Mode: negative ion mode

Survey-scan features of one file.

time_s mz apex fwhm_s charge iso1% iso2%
1088 492.710 1.9e1 3 - - -
1088 642.638 1.9e1 6 - - -
1088 480.699 1.6e1 5 - - -
1088 523.689 1.4e1 2 - - -
1088 103.921 2.0e1 9 - - -
1089 570.699 4.2e1 6 - - -
1089 541.708 2.2e1 3 - - -
1089 560.700 2.1e1 5 - - -
1089 262.861 6.1e1 4 - - -
1089 654.636 1.5e1 8 - - -
1090 190.928 7.1e1 15 - - -
1090 263.867 5.9e1 7 - - -
1090 336.802 1.6e1 6 - - -
1090 722.575 1.0e1 8 - - -
1090 130.886 1.3e1 6 - - -
1090 757.574 1.1e1 4 - - -
1091 129.881 1.8e1 7 - - -
1091 290.791 1.6e1 5 - - -
1091 132.866 1.3e1 11 - - -
1091 126.879 8.1e0 4 - - -
1091 465.730 1.1e1 6 - - -
1092 469.771 1.8e1 4 - - -
1092 196.883 8.1e0 5 - - -
1093 435.735 1.1e1 4 - - -
1093 129.878 9.1e0 6 - - -
1093 498.733 9.1e0 4 - - -
1094 152.894 2.5e1 7 - - -
1095 138.906 9.1e0 3 - - -
1095 262.860 3.1e1 4 - - -
1096 307.857 4.4e1 7 - - -
1096 263.863 4.3e1 7 - - -
1096 375.782 1.1e1 3 - - -
1096 467.762 9.1e0 4 - - -
1097 145.930 2.3e1 10 - - -
1098 183.016 1.6e1 12 - - -
1098 560.692 8.1e0 4 - - -
1099 161.895 8.1e0 5 - - -
1099 173.868 4.5e1 10 - - -
1099 525.701 1.2e1 4 - - -
1100 101.940 9.3e0 7 - - -
1100 100.932 8.4e0 5 - - -
1100 307.849 3.6e1 4 - - -
1100 162.888 1.2e1 3 - - -
1100 159.896 8.1e0 9 - - -
1101 478.731 8.2e0 4 - - -
1101 134.868 8.1e0 5 - - -
1102 379.791 1.0e1 4 - - -
1105 173.873 3.4e1 9 - - -
1105 206.967 1.2e1 4 - - -
1105 570.701 1.1e1 3 - - -
1106 217.860 3.0e1 12 - - -
1106 116.927 1.6e1 10 - - -
1107 183.011 1.5e1 5 - - -
1108 307.856 3.2e1 13 - - -
1111 453.781 1.1e1 7 - - -
1111 159.890 1.0e1 9 - - -
1112 263.866 2.7e1 9 - - -
1112 100.931 1.1e1 5 - - -
1112 218.868 1.5e1 4 - - -
1112 161.893 8.1e0 6 - - -
1112 156.895 8.1e0 5 - - -
1113 178.979 8.7e0 3 - - -
1113 145.934 1.0e1 3 - - -
1114 206.976 1.0e1 5 - - -
1115 152.897 2.1e1 11 - - -
1116 352.848 1.4e1 3 - - -
1116 118.996 8.1e0 4 - - -
1117 152.893 1.7e1 8 - - -
1118 217.862 1.3e1 4 - - -
1118 159.897 9.1e0 5 - - -
1118 137.008 5.7e1 54 - - -
1119 173.869 2.2e1 6 - - -
1120 116.926 1.5e1 6 - - -
1120 174.876 1.3e1 6 - - -
1122 160.897 8.1e0 4 - - -
1123 217.856 2.1e1 4 - - -
1124 263.865 1.8e1 3 - - -
1125 206.973 1.7e1 4 - - -
1125 262.856 1.7e1 8 - - -
1126 183.014 1.6e1 10 - - -
1127 218.867 1.2e1 7 - - -
1127 145.924 1.2e1 3 - - -
1127 190.926 2.5e1 10 - - -
1127 118.991 8.1e0 6 - - -
1129 162.983 1.7e1 5 - - -
1129 137.006 4.8e1 4 - - -
1129 103.921 1.2e1 6 - - -
1130 129.883 9.1e0 3 - - -
1131 307.860 1.3e1 3 - - -
1131 118.991 1.2e1 2 - - -
1131 162.977 1.4e1 5 - - -
1131 145.933 1.0e1 3 - - -
1132 611.149 8.1e0 2 - - -
1133 162.890 1.2e1 8 - - -
1135 206.969 1.5e1 6 - - -
1136 137.010 4.7e1 7 - - -
1136 183.010 1.5e1 5 1 20 -
1136 352.851 1.4e1 3 - - -
1138 173.873 2.2e1 4 - - -
1139 145.934 9.3e0 9 - - -
